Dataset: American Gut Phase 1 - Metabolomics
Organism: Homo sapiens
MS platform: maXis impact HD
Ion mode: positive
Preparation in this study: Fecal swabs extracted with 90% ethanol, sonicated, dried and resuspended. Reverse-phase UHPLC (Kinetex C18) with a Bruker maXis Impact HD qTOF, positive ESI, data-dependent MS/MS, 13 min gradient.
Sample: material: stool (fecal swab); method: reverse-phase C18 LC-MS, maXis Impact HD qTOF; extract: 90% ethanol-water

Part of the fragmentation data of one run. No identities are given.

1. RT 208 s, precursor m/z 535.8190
# M/Z, RelativeIntensity
89.059, 73.83
133.085, 100.00
155.097, 11.68
166.091, 17.35
177.111, 35.96
188.102, 11.74
210.115, 25.20
232.129, 11.74
254.143, 20.85
524.828, 17.81
525.335, 19.07
527.305, 54.54
527.809, 33.30
535.814, 37.94

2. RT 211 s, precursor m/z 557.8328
# M/Z, RelativeIntensity
89.058, 79.05
133.085, 100.00
177.112, 50.15
188.103, 20.75
210.116, 20.75
221.136, 26.86
232.130, 38.75
254.146, 16.52
546.846, 40.11
547.342, 32.06
549.320, 36.38
549.822, 51.32
555.854, 18.19
557.832, 82.08

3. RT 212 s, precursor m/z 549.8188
# M/Z, RelativeIntensity
87.043, 25.78
89.058, 41.36
90.065, 10.10
133.085, 100.00
144.078, 15.38
166.093, 16.54
177.112, 35.86
188.101, 22.60
210.114, 10.10
221.137, 14.81
232.131, 7.98
243.151, 7.21
254.148, 17.41
546.838, 7.31

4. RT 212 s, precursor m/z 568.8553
# M/Z, RelativeIntensity
87.042, 12.48
89.059, 98.63
133.085, 100.00
144.077, 10.84
166.089, 19.46
177.112, 57.03
188.103, 14.97
210.117, 17.50
221.137, 27.12
232.132, 12.11
243.150, 11.10
560.343, 11.05
567.299, 55.96
568.853, 13.01

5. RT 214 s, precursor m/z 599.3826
# M/Z, RelativeIntensity
89.059, 98.73
133.085, 100.00
166.090, 26.68
177.111, 59.23
188.105, 41.11
221.138, 31.67
254.140, 40.38
309.194, 23.49
590.870, 59.42
591.377, 52.15
591.872, 35.94
593.347, 70.80
593.850, 43.77
599.383, 61.38

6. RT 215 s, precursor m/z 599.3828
# M/Z, RelativeIntensity
87.043, 32.47
89.059, 83.11
133.084, 100.00
144.077, 18.30
177.112, 59.86
188.103, 14.61
232.128, 30.79
276.153, 15.75
590.874, 30.79
591.373, 23.40
593.347, 66.94
593.852, 39.28
596.803, 13.90
599.386, 39.16

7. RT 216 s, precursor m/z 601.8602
# M/Z, RelativeIntensity
89.059, 94.58
90.063, 16.39
124.079, 21.94
133.085, 100.00
155.100, 25.00
177.113, 71.48
199.129, 21.70
221.139, 18.04
254.142, 23.35
265.169, 19.34
276.154, 17.92
593.345, 34.91
593.855, 22.17
601.861, 37.16

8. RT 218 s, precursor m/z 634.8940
# M/Z, RelativeIntensity
89.059, 63.28
113.058, 11.71
133.085, 100.00
166.090, 15.14
177.113, 33.81
188.105, 10.90
221.138, 26.12
232.131, 17.66
243.154, 11.40
265.169, 11.40
276.158, 14.33
626.388, 10.49
633.339, 44.09
634.900, 16.44

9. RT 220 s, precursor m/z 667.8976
# M/Z, RelativeIntensity
89.058, 66.46
133.084, 43.41
144.078, 13.18
155.097, 10.31
177.110, 36.67
237.077, 12.61
656.908, 28.37
657.396, 15.19
657.911, 14.90
659.388, 33.37
659.889, 21.63
665.419, 27.37
665.927, 64.60
667.893, 100.00

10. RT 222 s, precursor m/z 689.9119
# M/Z, RelativeIntensity
89.059, 71.78
133.085, 100.00
144.077, 17.33
177.113, 35.11
188.103, 12.45
221.138, 27.10
265.169, 16.44
276.156, 16.44
678.919, 40.45
679.423, 26.00
681.399, 32.45
687.430, 42.21
687.933, 33.33
689.912, 85.99

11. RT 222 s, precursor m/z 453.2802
# M/Z, RelativeIntensity
80.054, 23.32
89.058, 93.07
102.067, 21.30
124.079, 24.89
133.085, 100.00
144.077, 22.42
155.100, 16.82
175.093, 22.42
177.111, 76.46
188.103, 26.90
215.132, 34.08
216.129, 19.96
221.137, 28.03
435.252, 16.82

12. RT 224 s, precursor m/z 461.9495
# M/Z, RelativeIntensity
80.055, 20.07
89.059, 100.00
102.067, 35.13
109.058, 7.11
124.080, 21.77
133.086, 77.39
155.100, 31.01
166.089, 6.37
168.106, 9.23
177.111, 51.07
199.125, 9.55
221.139, 13.81
265.165, 11.79
415.260, 7.11

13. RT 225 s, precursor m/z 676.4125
# M/Z, RelativeIntensity
89.059, 43.55
90.060, 9.97
103.035, 10.95
133.083, 32.59
140.932, 8.76
201.112, 100.00
245.138, 16.06
289.160, 19.70
509.302, 9.25
525.190, 9.49
525.294, 9.00
570.018, 11.68
659.393, 29.93
676.419, 94.63

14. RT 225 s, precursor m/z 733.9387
# M/Z, RelativeIntensity
89.057, 49.44
133.084, 81.64
134.088, 22.60
144.076, 15.26
155.105, 14.40
175.097, 17.24
177.116, 14.40
221.136, 29.10
245.131, 12.15
454.723, 12.99
725.425, 20.06
731.454, 48.88
731.956, 29.93
733.935, 100.00

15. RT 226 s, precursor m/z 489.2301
# M/Z, RelativeIntensity
80.055, 10.77
89.059, 50.83
102.067, 16.30
103.038, 5.25
124.082, 23.72
131.072, 5.59
133.085, 50.59
146.094, 6.07
155.100, 6.54
177.111, 21.07
199.123, 11.52
319.138, 12.41
431.229, 6.48
489.230, 100.00

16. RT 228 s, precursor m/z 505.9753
# M/Z, RelativeIntensity
80.054, 18.59
87.042, 17.08
89.059, 94.24
102.068, 46.41
124.078, 26.44
133.085, 100.00
134.088, 9.23
146.093, 33.33
155.099, 23.83
168.107, 10.47
177.111, 93.65
199.125, 21.77
221.139, 19.70
503.272, 10.61

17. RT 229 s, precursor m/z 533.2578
# M/Z, RelativeIntensity
89.059, 23.54
133.085, 23.29
155.100, 4.96
166.089, 6.27
177.112, 22.73
188.102, 10.67
210.116, 7.03
221.140, 18.90
243.141, 4.33
287.147, 3.96
353.216, 5.40
476.257, 3.58
531.303, 4.08
533.257, 100.00

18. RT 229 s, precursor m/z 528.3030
# M/Z, RelativeIntensity
80.054, 16.44
89.060, 100.00
102.068, 16.56
124.080, 15.59
133.085, 81.01
144.078, 25.95
166.093, 16.69
177.113, 27.88
185.117, 14.37
199.124, 22.53
215.127, 90.87
221.138, 17.42
243.150, 16.93
528.298, 60.06

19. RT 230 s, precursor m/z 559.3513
# M/Z, RelativeIntensity
89.059, 7.14
133.086, 4.14
197.115, 6.52
215.128, 100.00
216.131, 13.12
259.154, 13.90
303.180, 14.79
347.207, 4.35
523.312, 18.68
524.315, 4.81
541.321, 18.42
542.326, 5.62
559.351, 12.70

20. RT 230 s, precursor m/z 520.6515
# M/Z, RelativeIntensity
80.055, 15.81
87.042, 20.97
89.059, 100.00
102.069, 31.91
124.080, 37.38
133.084, 73.10
146.093, 19.64
155.097, 48.75
164.105, 16.69
168.103, 10.78
177.111, 73.73
199.127, 14.62
221.140, 25.42
517.935, 12.85

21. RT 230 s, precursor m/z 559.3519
# M/Z, RelativeIntensity
89.058, 10.00
125.096, 4.48
133.085, 10.99
197.117, 5.40
215.127, 100.00
216.131, 11.74
259.155, 18.76
303.178, 10.57
523.311, 19.42
524.313, 6.11
541.321, 16.15
542.321, 5.15
557.312, 4.80
559.352, 12.85

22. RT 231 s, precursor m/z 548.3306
# M/Z, RelativeIntensity
89.060, 84.52
117.094, 12.73
133.084, 100.00
155.097, 23.94
164.106, 13.64
166.091, 33.33
168.107, 11.36
177.112, 72.56
199.123, 14.09
210.114, 12.12
221.137, 20.91
232.128, 11.82
243.161, 11.36
254.146, 14.84

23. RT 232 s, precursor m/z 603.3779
# M/Z, RelativeIntensity
89.059, 6.66
133.086, 9.38
197.116, 4.59
215.127, 100.00
216.131, 8.41
259.153, 17.08
303.179, 10.40
347.205, 7.09
567.339, 9.21
585.347, 14.58
586.353, 4.40
603.379, 17.55

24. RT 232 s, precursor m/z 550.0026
# M/Z, RelativeIntensity
87.045, 15.19
89.059, 100.00
102.067, 29.25
124.080, 15.04
133.085, 95.41
155.098, 10.72
166.095, 9.05
168.111, 12.95
175.099, 14.62
177.112, 60.30
199.126, 18.10
221.139, 33.42
243.150, 22.99
265.167, 19.23

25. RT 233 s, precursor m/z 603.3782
# M/Z, RelativeIntensity
89.059, 6.54
133.085, 10.05
177.114, 4.94
215.128, 100.00
216.132, 14.01
259.153, 16.85
303.181, 15.19
567.338, 8.75
568.341, 4.68
585.348, 16.56
586.349, 4.27
603.377, 18.93

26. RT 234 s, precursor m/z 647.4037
# M/Z, RelativeIntensity
89.059, 10.41
133.085, 9.97
197.118, 5.20
215.128, 100.00
216.132, 12.70
259.153, 18.98
303.180, 17.66
347.206, 5.60
611.363, 11.68
612.367, 4.38
629.367, 9.71
630.380, 9.05
647.404, 27.73

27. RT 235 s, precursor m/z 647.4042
# M/Z, RelativeIntensity
89.059, 10.30
133.085, 10.53
177.112, 4.03
197.117, 6.30
215.128, 100.00
216.131, 12.94
259.155, 16.94
303.180, 12.15
347.204, 4.35
611.365, 6.19
629.377, 15.00
647.403, 24.67

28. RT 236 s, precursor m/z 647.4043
# M/Z, RelativeIntensity
89.059, 8.05
125.094, 4.35
133.085, 10.53
215.127, 100.00
216.133, 9.67
259.156, 20.39
303.180, 12.43
347.210, 4.66
611.365, 8.55
629.376, 11.02
647.406, 28.88

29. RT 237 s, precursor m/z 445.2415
# M/Z, RelativeIntensity
128.073, 8.30
133.100, 4.73
143.941, 4.73
147.118, 4.73
158.116, 5.21
161.133, 9.17
255.211, 4.63
273.219, 4.54
366.259, 5.31
428.317, 100.00
429.318, 17.09
430.329, 64.94
443.251, 5.60
445.242, 59.86

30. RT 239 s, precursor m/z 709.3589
# M/Z, RelativeIntensity
133.080, 7.75
135.095, 3.93
156.112, 4.58
215.129, 5.13
225.187, 5.46
243.157, 4.80
318.130, 5.35
495.260, 4.15
651.352, 11.35
652.365, 6.55
662.397, 4.26
706.412, 5.57
707.393, 6.33
709.361, 100.00

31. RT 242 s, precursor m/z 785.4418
# M/Z, RelativeIntensity
783.436, 100.00
785.444, 10.05

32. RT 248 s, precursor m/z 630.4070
# M/Z, RelativeIntensity
89.060, 12.40
125.098, 6.20
133.084, 14.47
199.132, 100.00
200.132, 12.19
229.146, 7.95
287.186, 4.03
349.192, 5.37
397.246, 4.03
484.278, 4.54
595.363, 30.18
596.377, 8.16
630.407, 63.87

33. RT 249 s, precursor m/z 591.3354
# M/Z, RelativeIntensity
87.045, 3.55
89.058, 6.47
90.063, 3.45
124.078, 3.07
133.085, 5.26
199.131, 17.47
200.136, 2.73
221.137, 3.89
464.231, 3.02
466.239, 4.57
512.334, 3.31
588.391, 2.63
589.317, 4.04
591.338, 100.00

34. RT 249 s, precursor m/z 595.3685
# M/Z, RelativeIntensity
89.060, 6.12
177.109, 4.10
183.139, 6.27
199.133, 100.00
200.136, 11.77
243.158, 11.30
323.869, 4.57
592.339, 31.42
593.335, 5.73

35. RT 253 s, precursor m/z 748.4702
# M/Z, RelativeIntensity
89.031, 6.98
89.060, 12.83
123.079, 8.87
133.090, 13.59
177.111, 9.25
221.149, 6.98
229.144, 68.70
317.196, 24.34
333.177, 6.79
379.103, 7.36
671.300, 7.92
731.453, 10.19
745.948, 7.73
748.471, 100.00

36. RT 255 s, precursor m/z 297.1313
# M/Z, RelativeIntensity
78.021, 4.51
83.014, 5.31
93.065, 4.19
95.084, 22.55
131.085, 5.80
141.098, 5.64
185.133, 3.86
236.146, 4.19
237.105, 13.68
238.118, 4.19
239.905, 3.86
273.068, 7.57
295.151, 15.94
297.133, 100.00

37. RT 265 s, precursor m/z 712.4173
# M/Z, RelativeIntensity
143.108, 4.46
183.099, 2.56
341.071, 2.88
383.133, 2.56
385.098, 3.80
392.188, 2.49
423.250, 2.69
429.118, 2.56
517.173, 3.41
655.317, 3.54
708.456, 3.87
709.298, 3.47
710.487, 3.28
712.416, 100.00

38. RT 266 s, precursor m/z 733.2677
# M/Z, RelativeIntensity
133.085, 25.00
143.107, 40.33
147.119, 5.33
177.111, 6.17
327.204, 9.33
329.151, 9.00
372.199, 6.84
379.177, 6.17
430.146, 5.50
675.798, 8.50
684.383, 6.17
730.328, 5.83
731.352, 5.50
733.268, 100.00

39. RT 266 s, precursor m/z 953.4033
# M/Z, RelativeIntensity
163.081, 8.93
189.162, 7.93
311.294, 6.95
430.126, 7.34
473.151, 10.12
562.211, 6.95
675.295, 9.72
717.251, 10.52
874.576, 7.54
949.444, 8.73
950.449, 14.09
951.350, 9.33
951.503, 7.54
953.398, 100.00

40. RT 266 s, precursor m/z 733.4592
# M/Z, RelativeIntensity
133.086, 29.66
143.106, 100.00
172.109, 7.01
178.126, 4.92
221.136, 5.81
275.182, 18.63
319.220, 4.77
379.226, 5.22
457.084, 6.56
567.031, 4.92
588.818, 4.92
693.044, 6.26
731.381, 6.41
733.455, 15.05

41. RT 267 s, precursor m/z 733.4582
# M/Z, RelativeIntensity
89.058, 14.58
133.084, 8.47
143.106, 100.00
144.107, 8.98
147.124, 6.95
249.180, 6.95
271.149, 7.12
275.173, 7.63
275.756, 7.79
346.972, 7.29
415.177, 6.95
640.512, 7.63
731.346, 6.95
733.464, 8.64

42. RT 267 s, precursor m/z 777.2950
# M/Z, RelativeIntensity
89.062, 8.32
143.107, 17.22
152.060, 5.55
166.093, 4.82
177.112, 20.00
199.043, 5.55
326.177, 5.11
372.233, 4.96
512.254, 4.82
773.336, 10.22
774.511, 5.11
775.302, 6.27
775.396, 5.84
777.294, 100.00

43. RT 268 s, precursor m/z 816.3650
# M/Z, RelativeIntensity
133.086, 32.59
169.095, 11.24
193.050, 17.98
225.139, 11.80
360.077, 10.96
385.089, 31.74
429.116, 100.00
430.120, 33.72
473.142, 19.95
799.355, 12.65
812.484, 16.30
813.302, 23.03
814.288, 16.86
816.366, 43.82

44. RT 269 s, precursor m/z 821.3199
# M/Z, RelativeIntensity
87.044, 10.75
131.085, 7.30
189.108, 9.53
194.056, 7.71
237.072, 10.14
257.168, 8.11
386.093, 10.75
624.666, 7.71
633.103, 7.10
757.018, 8.92
778.245, 6.90
818.375, 10.55
819.426, 9.33
821.322, 100.00

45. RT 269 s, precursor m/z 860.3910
# M/Z, RelativeIntensity
193.049, 25.85
237.077, 22.71
297.173, 12.65
341.063, 15.81
385.093, 77.00
386.096, 22.41
429.119, 100.00
430.122, 20.40
473.152, 19.82
560.082, 11.49
759.468, 10.92
826.370, 16.09
856.495, 13.22
857.443, 12.07

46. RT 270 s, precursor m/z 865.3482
# M/Z, RelativeIntensity
133.086, 11.21
193.051, 6.51
385.090, 7.47
386.242, 4.34
420.282, 4.70
431.133, 6.63
459.186, 5.66
666.230, 4.94
666.375, 5.30
856.524, 5.90
861.390, 8.80
862.414, 4.58
863.445, 6.38
865.346, 100.00

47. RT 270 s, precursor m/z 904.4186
# M/Z, RelativeIntensity
89.057, 32.23
133.065, 21.34
133.088, 48.12
175.049, 17.99
193.052, 30.13
237.074, 17.58
307.118, 19.67
385.090, 44.78
393.980, 18.41
429.115, 100.00
430.125, 40.58
473.153, 39.33
803.509, 26.78
904.415, 74.07

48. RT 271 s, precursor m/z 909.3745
# M/Z, RelativeIntensity
281.103, 7.50
291.125, 5.96
313.262, 7.50
430.129, 8.27
449.185, 8.65
489.070, 7.69
718.300, 6.73
851.859, 5.96
865.328, 6.54
901.783, 6.35
905.418, 11.15
906.423, 8.65
907.463, 11.92
909.375, 100.00

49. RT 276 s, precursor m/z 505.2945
# M/Z, RelativeIntensity
92.073, 30.46
107.071, 25.79
140.120, 25.79
155.105, 51.57
191.140, 29.69
207.095, 26.57
210.116, 26.57
385.047, 27.34
429.221, 29.69
442.309, 32.03
496.601, 38.29
501.701, 25.79
503.248, 42.20
503.310, 100.00

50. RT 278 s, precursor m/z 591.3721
# M/Z, RelativeIntensity
133.085, 23.89
157.122, 38.62
199.135, 20.56
221.143, 13.61
253.137, 21.67
256.162, 12.78
389.253, 10.83
437.234, 12.22
438.233, 13.06
532.827, 10.83
587.838, 15.00
588.399, 13.89
589.307, 11.39
591.369, 100.00

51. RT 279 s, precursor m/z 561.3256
# M/Z, RelativeIntensity
99.079, 13.79
167.933, 14.14
171.136, 14.83
177.114, 19.31
237.161, 12.07
340.677, 12.41
429.243, 14.48
498.257, 12.76
541.391, 17.24
558.423, 23.45
559.182, 15.86
559.315, 15.17
559.417, 12.76
561.328, 100.00

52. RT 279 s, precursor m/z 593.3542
# M/Z, RelativeIntensity
124.073, 12.65
146.097, 12.07
149.023, 12.35
223.183, 13.22
273.124, 14.37
307.711, 12.35
348.164, 13.79
369.147, 11.21
482.738, 12.65
549.012, 11.21
590.318, 11.49
590.364, 14.37
591.368, 73.58
593.356, 100.00

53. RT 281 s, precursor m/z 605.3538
# M/Z, RelativeIntensity
133.083, 15.66
139.105, 7.93
171.140, 13.57
293.145, 8.14
361.168, 7.31
367.115, 7.93
386.202, 7.51
415.145, 9.81
516.814, 7.10
549.233, 15.66
577.301, 8.14
598.355, 11.27
603.351, 9.19
605.353, 100.00

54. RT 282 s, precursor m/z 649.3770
# M/Z, RelativeIntensity
89.059, 13.32
171.136, 22.83
176.974, 10.60
218.102, 10.05
253.123, 12.77
281.044, 10.05
287.145, 10.33
331.002, 9.51
375.209, 10.60
421.155, 11.41
475.014, 9.51
558.043, 13.59
596.358, 10.05
649.380, 100.00

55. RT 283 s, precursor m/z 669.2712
# M/Z, RelativeIntensity
89.058, 20.29
99.083, 16.17
133.084, 18.53
228.150, 19.12
229.122, 15.59
429.195, 23.23
439.141, 12.65
489.206, 16.17
549.235, 15.59
550.230, 20.59
551.254, 14.12
609.259, 12.94
612.274, 11.18
669.276, 100.00

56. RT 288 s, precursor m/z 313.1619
# M/Z, RelativeIntensity
104.062, 3.62
135.117, 11.24
140.990, 2.33
162.132, 2.84
185.125, 2.07
195.135, 3.36
215.082, 2.58
217.192, 2.07
279.867, 2.07
287.115, 5.04
296.223, 3.62
310.105, 2.84
311.179, 9.82
313.162, 100.00

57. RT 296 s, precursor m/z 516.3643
# M/Z, RelativeIntensity
89.059, 4.28
133.086, 4.20
171.138, 100.00
172.141, 10.32
497.332, 16.50
498.336, 4.22
514.358, 20.78

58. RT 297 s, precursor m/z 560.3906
# M/Z, RelativeIntensity
89.059, 5.12
133.085, 5.39
171.138, 100.00
172.141, 11.43
541.358, 19.03
542.363, 5.35
558.385, 38.99

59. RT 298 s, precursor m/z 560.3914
# M/Z, RelativeIntensity
89.059, 4.64
133.085, 4.91
171.138, 100.00
172.141, 9.53
541.360, 16.13
558.385, 37.89

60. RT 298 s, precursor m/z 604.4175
# M/Z, RelativeIntensity
89.059, 6.14
133.085, 6.56
171.138, 100.00
172.141, 11.28
585.385, 13.95
586.389, 4.03
602.412, 47.53
